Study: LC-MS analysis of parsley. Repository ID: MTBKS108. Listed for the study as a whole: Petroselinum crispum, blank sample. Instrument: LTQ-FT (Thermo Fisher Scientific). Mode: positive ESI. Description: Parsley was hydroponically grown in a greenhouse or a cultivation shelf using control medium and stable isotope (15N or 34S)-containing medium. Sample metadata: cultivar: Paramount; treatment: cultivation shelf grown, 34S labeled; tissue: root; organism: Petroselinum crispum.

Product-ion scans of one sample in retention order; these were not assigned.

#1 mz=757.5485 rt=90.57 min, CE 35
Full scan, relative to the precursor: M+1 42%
228.1432[262]
265.0345[305]
266.0634[268]
281.1512[457]
399.9096[188]
423.2136[240]
429.1208[348]
433.1596[262]
453.4015[350]
498.5383[739]
499.4236[392]
502.5192[999]
503.3455[262]
515.4102[446]
519.5467[239]
520.6449[284]
534.4623[198]
544.4589[305]
549.5881[240]
556.0685[175]
565.8392[955]
574.6765[219]
575.3035[457]
593.4363[240]
597.3295[286]
623.1348[199]
631.8487[852]
639.2559[270]
648.2510[739]
653.3660[219]
669.9011[219]
699.5421[415]
713.8807[348]
740.4740[802]
741.5945[739]
742.9250[351]

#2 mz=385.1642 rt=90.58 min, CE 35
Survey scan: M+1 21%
134.9234[12]
165.0483[47]
175.1153[15]
176.0330[33]
191.0249[37]
193.1308[461]
203.1238[54]
233.1155[999]
323.2134[26]
327.2805[81]
355.2133[98]
356.1949[100]
357.2326[15]
366.3324[26]
367.3622[35]

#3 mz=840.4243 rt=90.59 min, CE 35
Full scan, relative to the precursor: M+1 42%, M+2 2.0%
310.0281[22]
489.5074[17]
499.3406[27]
531.4247[307]
532.6351[11]
533.6177[13]
567.5539[11]
608.3118[29]
628.5323[10]
667.3114[13]
669.2787[10]
679.4622[617]
693.4078[257]
694.3207[27]
710.3844[80]
711.3919[999]
721.7516[12]
737.6401[11]
754.6345[13]
765.5468[264]
779.4614[36]
796.6112[47]
798.5416[22]
808.4707[76]
821.6776[53]
822.5759[150]

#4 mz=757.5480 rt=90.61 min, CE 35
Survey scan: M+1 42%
249.0779[142]
264.7986[161]
281.1417[288]
326.9217[142]
328.1760[116]
333.8818[105]
341.3634[185]
397.2124[105]
417.4176[139]
474.3049[243]
480.3984[461]
483.3895[186]
485.1135[127]
494.5237[128]
496.3633[140]
497.4571[403]
498.4636[540]
501.4325[128]
512.1544[208]
525.6177[173]
557.3409[162]
561.3163[185]
596.1861[162]
606.2864[127]
617.1578[116]
641.2924[116]
658.3596[128]
660.7147[116]
699.0546[162]
713.6357[426]
716.9455[139]
730.8515[277]
740.3924[427]
741.4700[999]
742.4429[222]
743.5235[196]

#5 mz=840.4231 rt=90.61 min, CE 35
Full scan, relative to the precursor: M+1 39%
499.3151[30]
517.2885[17]
531.4562[210]
565.4450[12]
567.4752[18]
608.5920[30]
667.3483[13]
679.5039[585]
693.4466[226]
694.3121[16]
709.6468[15]
711.4001[999]
764.1612[21]
765.4592[221]
779.5696[18]
796.3618[20]
798.5484[13]
808.3676[54]
821.9485[43]
822.6545[55]

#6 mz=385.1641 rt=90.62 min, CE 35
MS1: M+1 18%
135.0557[14]
162.9863[17]
164.9950[58]
171.0616[11]
175.1326[20]
176.0319[28]
191.1323[36]
192.9975[431]
203.0451[81]
233.1252[999]
323.2426[21]
327.1865[86]
355.1714[102]
356.1669[111]
366.3228[32]
367.3819[32]

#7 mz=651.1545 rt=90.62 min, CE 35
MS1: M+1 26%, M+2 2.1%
185.1441[14]
271.1486[999]
327.0524[17]
403.2711[26]
433.1432[54]
475.2264[30]
509.5413[32]
519.1365[710]
565.1284[90]
585.7988[15]
586.9283[12]
632.5620[30]
633.4439[55]

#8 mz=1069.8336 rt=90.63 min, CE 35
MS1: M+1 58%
403.4037[13]
419.4029[141]
496.5584[136]
497.4389[999]

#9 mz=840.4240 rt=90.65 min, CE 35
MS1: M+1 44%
310.1385[12]
393.4136[21]
489.4127[46]
499.4993[12]
531.5031[305]
567.4902[21]
608.2574[27]
651.6055[16]
667.5049[20]
678.8714[60]
679.5552[595]
693.4847[258]
694.4504[18]
697.4929[18]
710.7394[114]
711.4193[999]
764.8951[51]
765.5202[302]
778.8373[10]
779.5710[32]
796.6229[10]
798.5311[13]
808.4628[42]
821.8024[17]
822.4546[58]

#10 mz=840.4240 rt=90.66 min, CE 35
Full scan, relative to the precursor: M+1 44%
310.1163[15]
351.3808[10]
489.4134[11]
500.4382[19]
531.4432[236]
532.5173[74]
533.5981[11]
565.4340[10]
568.6152[10]
594.3688[10]
608.3798[29]
609.3927[24]
667.2092[10]
679.4741[611]
680.5698[244]
693.3907[209]
694.4302[106]
697.3038[26]
711.3822[999]
712.4217[351]
765.5082[283]
766.5645[99]
777.5518[16]
778.8684[13]
779.6557[31]
780.5781[31]
796.5324[62]
797.4276[21]
798.5732[17]
808.3937[46]
809.3864[26]
822.4899[106]
823.4840[44]

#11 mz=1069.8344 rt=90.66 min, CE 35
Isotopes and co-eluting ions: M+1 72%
403.2543[17]
419.3797[132]
437.4501[13]
496.5463[109]
497.4810[999]

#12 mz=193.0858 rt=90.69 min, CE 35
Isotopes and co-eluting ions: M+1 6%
105.0139[11]
106.9751[53]
133.0465[19]
135.0295[273]
147.9651[15]
163.0060[559]
164.9652[999]

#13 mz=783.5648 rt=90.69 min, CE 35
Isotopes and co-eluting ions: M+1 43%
419.4400[154]
425.3555[103]
448.2170[136]
483.5139[189]
501.3646[222]
503.4171[983]
505.7015[560]
519.3975[493]
521.3136[243]
565.8004[323]
579.4466[967]
596.8268[330]
599.7617[205]
610.2082[586]
611.3655[188]
625.7410[171]
647.7701[375]
655.5089[239]
665.4018[157]
673.3793[323]
703.2507[154]
709.2155[255]
716.4193[171]
717.4636[391]
719.4496[256]
722.7055[154]
735.4456[256]
738.6181[359]
747.0065[205]
764.5292[459]
765.5843[999]
766.4167[188]

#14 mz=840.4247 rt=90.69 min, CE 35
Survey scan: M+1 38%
489.4746[11]
499.4994[22]
500.5549[10]
531.3963[287]
532.4337[144]
533.4919[20]
565.3091[18]
567.4852[21]
608.4677[48]
609.2955[11]
660.6726[10]
667.4461[21]
679.4354[599]
680.4733[300]
693.3918[235]
694.4410[120]
711.3596[999]
712.4800[418]
765.4488[232]
766.5200[126]
776.9333[13]
779.4720[65]
780.4076[24]
796.3847[50]
797.5502[37]
808.4225[63]
809.4293[35]
822.4794[81]
823.5709[49]

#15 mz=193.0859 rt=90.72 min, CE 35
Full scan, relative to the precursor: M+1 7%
105.0699[13]
107.0152[54]
133.0751[16]
135.0280[268]
137.0492[14]
148.0727[19]
162.9965[559]
164.9277[999]

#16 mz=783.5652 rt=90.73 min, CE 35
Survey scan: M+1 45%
367.1476[186]
441.3906[355]
450.3222[152]
467.2808[372]
469.5681[172]
479.8615[270]
501.7775[136]
505.3708[606]
506.5591[203]
518.9872[304]
523.4642[999]
570.3038[186]
579.5179[439]
591.4769[152]
599.4875[389]
605.5183[220]
617.4216[186]
636.7219[169]
641.5925[455]
643.1235[438]
654.8826[355]
659.5549[220]
675.1044[152]
678.6370[205]
681.3807[185]
695.2946[219]
697.5178[270]
711.2524[439]
722.4160[472]
746.8881[506]
752.7304[253]
758.3579[203]
763.9378[341]
764.9787[693]
765.7978[184]
767.4752[355]

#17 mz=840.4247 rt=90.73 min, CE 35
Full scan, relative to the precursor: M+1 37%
310.1480[15]
489.5898[13]
490.3771[17]
499.4236[24]
517.3701[10]
530.7080[16]
531.4329[196]
532.4816[109]
567.6176[16]
608.4710[50]
609.4185[11]
651.4885[16]
667.4547[12]
669.3264[24]
679.4883[588]
680.5662[248]
693.4186[223]
694.3918[112]
697.5892[16]
711.3558[999]
712.4911[428]
765.4140[265]
766.4864[144]
778.7139[17]
779.7258[46]
780.6737[31]
796.6111[79]
797.5695[14]
808.5018[40]
809.4495[24]
822.4681[82]
823.5325[72]

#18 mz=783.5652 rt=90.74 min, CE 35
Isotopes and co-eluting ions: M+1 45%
408.7241[282]
419.6577[461]
447.2834[308]
474.3455[206]
502.5938[308]
507.4476[282]
517.3618[436]
523.8375[768]
551.5943[231]
563.0571[360]
601.3864[204]
613.9341[283]
626.3367[308]
631.5870[359]
665.6630[206]
686.5209[257]
692.3980[261]
698.4888[206]
725.4199[385]
739.0542[359]
742.4648[180]
752.9358[206]
755.4931[344]
759.8420[180]
766.8483[282]
768.0252[999]
775.7946[358]

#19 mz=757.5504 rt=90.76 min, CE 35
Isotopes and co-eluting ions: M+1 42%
251.1030[48]
305.3640[75]
350.3198[132]
389.2615[102]
392.2032[136]
404.0346[75]
439.4405[102]
441.2454[95]
442.4363[116]
463.3543[143]
487.4507[75]
497.4604[999]
501.3175[885]
525.5555[75]
527.6282[54]
549.6601[69]
567.7028[75]
605.6906[82]
627.4389[149]
628.2523[82]
631.5129[110]
659.9158[75]
675.5474[55]
681.0731[184]
682.5489[76]
689.0491[115]
696.2632[55]
699.3819[81]
701.7853[163]
703.4963[95]
709.3491[61]
721.9796[61]
726.6334[305]
738.4410[333]
739.4755[285]
750.4935[129]

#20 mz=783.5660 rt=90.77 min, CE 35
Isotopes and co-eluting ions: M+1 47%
281.2031[200]
295.0976[96]
379.2134[105]
417.3292[124]
471.5317[124]
501.5039[152]
505.4197[124]
519.4944[190]
521.4710[304]
530.5215[134]
539.2503[96]
571.3326[95]
576.8455[124]
580.5482[105]
593.5204[257]
607.5300[210]
636.5161[134]
641.1370[95]
649.3914[105]
653.4269[86]
662.1693[105]
664.3527[124]
677.6652[86]
682.3244[80]
683.2765[86]
694.4619[86]
706.4606[114]
718.7285[86]
724.2502[105]
727.3450[133]
738.6508[106]
741.4850[114]
746.2710[152]
759.7773[163]
764.9348[999]
765.7811[242]

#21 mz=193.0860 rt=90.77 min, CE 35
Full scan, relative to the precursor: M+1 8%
105.0279[12]
106.9691[56]
133.0993[15]
135.0467[271]
148.0351[20]
163.0323[553]
164.9699[999]

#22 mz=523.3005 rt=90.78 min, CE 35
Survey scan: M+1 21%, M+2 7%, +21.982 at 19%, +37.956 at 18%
175.9962[44]
184.0194[999]
234.9036[29]
243.1716[44]
265.1241[29]
333.2495[36]
379.1110[36]
385.9343[40]
391.1694[51]
393.2596[127]
395.1594[44]
403.7378[41]
419.3134[67]
423.0333[29]
432.9982[33]
435.1945[36]
450.3513[44]
454.4626[29]
458.5094[33]
465.7057[36]
471.5491[76]
479.2220[36]
495.4383[44]
497.9274[58]
504.4924[590]
505.4522[652]
513.9819[105]

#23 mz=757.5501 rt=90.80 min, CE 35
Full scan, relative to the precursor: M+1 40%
265.1317[54]
294.1717[108]
370.0615[102]
389.3120[143]
395.4383[108]
464.1491[60]
479.5388[173]
497.3745[737]
500.7690[66]
501.5356[999]
506.4361[78]
513.2740[60]
539.4261[60]
577.7842[102]
585.4819[197]
602.4567[66]
609.4224[150]
614.4896[173]
616.4105[78]
623.4374[173]
624.6594[66]
625.6286[60]
628.5649[66]
645.8840[60]
662.0298[66]
693.9530[120]
696.4664[114]
702.8692[78]
709.9277[78]
713.0742[60]
720.1045[54]
725.4874[92]
727.2439[66]
729.6376[102]
738.1511[153]
739.3641[473]

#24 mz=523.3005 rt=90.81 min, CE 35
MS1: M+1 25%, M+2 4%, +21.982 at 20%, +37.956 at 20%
180.9236[24]
184.0177[999]
190.9824[42]
192.0012[33]
212.1364[36]
265.0066[36]
281.1984[36]
289.2292[30]
355.3668[48]
358.0899[33]
393.2214[33]
394.2137[36]
423.0460[57]
435.2084[39]
438.3761[33]
449.2045[48]
461.3289[24]
464.4324[39]
482.6780[27]
485.0764[45]
487.4374[42]
504.5275[714]
505.4691[412]

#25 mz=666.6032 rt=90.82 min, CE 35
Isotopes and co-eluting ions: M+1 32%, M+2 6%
235.2851[62]
237.0870[138]
260.0003[64]
287.0695[183]
389.7418[118]
403.4046[56]
407.4267[180]
419.4476[49]
456.2366[108]
466.2795[56]
497.3396[263]
504.4362[84]
554.4147[180]
556.3654[58]
597.6650[104]
598.2869[80]
601.2854[56]
602.7210[131]
603.5615[72]
608.6655[120]
609.3953[64]
611.7424[139]
613.0782[56]
621.0933[69]
622.7308[69]
624.6271[83]
630.6330[152]
634.0706[373]
648.5499[999]
649.6275[133]
653.2856[118]

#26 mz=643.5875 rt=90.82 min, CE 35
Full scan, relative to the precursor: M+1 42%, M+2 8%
227.8816[171]
346.2615[229]
353.3401[190]
356.2279[173]
381.3339[626]
387.1632[171]
389.3049[363]
400.2153[152]
407.7586[134]
410.3770[190]
449.7901[228]
452.1698[267]
495.4262[171]
501.4642[418]
504.3148[247]
511.1151[229]
513.4642[190]
533.6247[322]
574.5695[266]
575.4644[323]
579.8539[361]
583.4221[646]
591.5247[323]
594.1552[190]
596.1651[286]
597.1971[247]
607.1329[649]
609.2840[267]
611.4809[228]
612.3600[549]
614.9308[512]
615.8657[361]
625.1800[999]
625.9020[553]
627.2315[285]
634.1263[247]

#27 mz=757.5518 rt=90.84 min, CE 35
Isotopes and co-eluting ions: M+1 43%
325.3021[59]
385.7344[44]
425.3073[80]
451.4480[74]
458.2211[69]
459.5632[59]
479.3907[275]
497.5060[421]
501.3075[999]
519.6667[133]
522.4000[103]
553.2655[93]
573.5253[84]
597.7236[69]
607.2221[89]
614.5666[182]
622.6561[70]
627.2941[138]
628.1455[79]
635.5861[64]
640.5051[59]
641.1356[49]
657.7486[163]
658.7800[64]
668.2554[75]
685.7237[84]
686.4905[44]
688.1299[69]
688.8300[54]
695.6339[44]
715.4639[54]
722.3981[74]
729.0831[69]
737.9957[118]
738.7409[351]
739.6110[560]

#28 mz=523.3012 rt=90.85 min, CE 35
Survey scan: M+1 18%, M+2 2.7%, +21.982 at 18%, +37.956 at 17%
152.9329[42]
184.0236[999]
185.1348[75]
197.2498[33]
225.2362[29]
241.2652[29]
258.2566[78]
270.2430[32]
305.2599[36]
309.2900[36]
331.9621[39]
335.0564[32]
337.4021[133]
384.6902[36]
418.1591[49]
423.2427[42]
452.4097[65]
461.4899[72]
477.0010[39]
479.7446[97]
482.1030[55]
489.5702[36]
504.5811[345]
505.4704[893]
507.3046[45]
509.3171[42]

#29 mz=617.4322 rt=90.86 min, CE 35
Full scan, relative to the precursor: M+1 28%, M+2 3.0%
187.1583[62]
213.0541[64]
288.2979[999]
306.1906[44]
321.2653[58]
323.0902[51]
388.2980[72]
391.1813[48]
395.4819[67]
409.3891[141]
421.4029[211]
423.4386[962]
432.2861[51]
444.4658[70]
459.5396[46]
461.4921[268]
465.3980[67]
470.5234[64]
475.0368[47]
478.4899[100]
479.4044[64]
486.4713[42]
487.5522[60]
499.5153[50]
500.4912[43]
501.7179[44]
540.4834[80]
556.4703[55]
571.0126[97]
573.6071[118]
575.5579[193]
582.5598[112]
585.5396[94]
589.5383[99]
599.5335[593]
600.4919[179]

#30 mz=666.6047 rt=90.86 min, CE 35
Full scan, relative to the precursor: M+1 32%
293.2320[71]
303.0354[57]
309.1488[63]
317.3918[70]
332.0493[69]
376.3752[75]
390.8651[69]
428.1557[64]
428.9512[101]
455.3490[50]
457.8021[113]
493.2446[64]
547.0076[50]
557.3837[107]
565.6443[63]
567.5456[50]
571.9922[57]
576.6430[119]
581.3957[88]
586.8356[141]
592.3168[75]
595.6154[50]
598.0504[63]
601.1311[100]
604.5453[69]
606.2230[134]
622.4244[63]
636.2023[50]
643.1614[50]
648.4581[999]
649.1261[113]
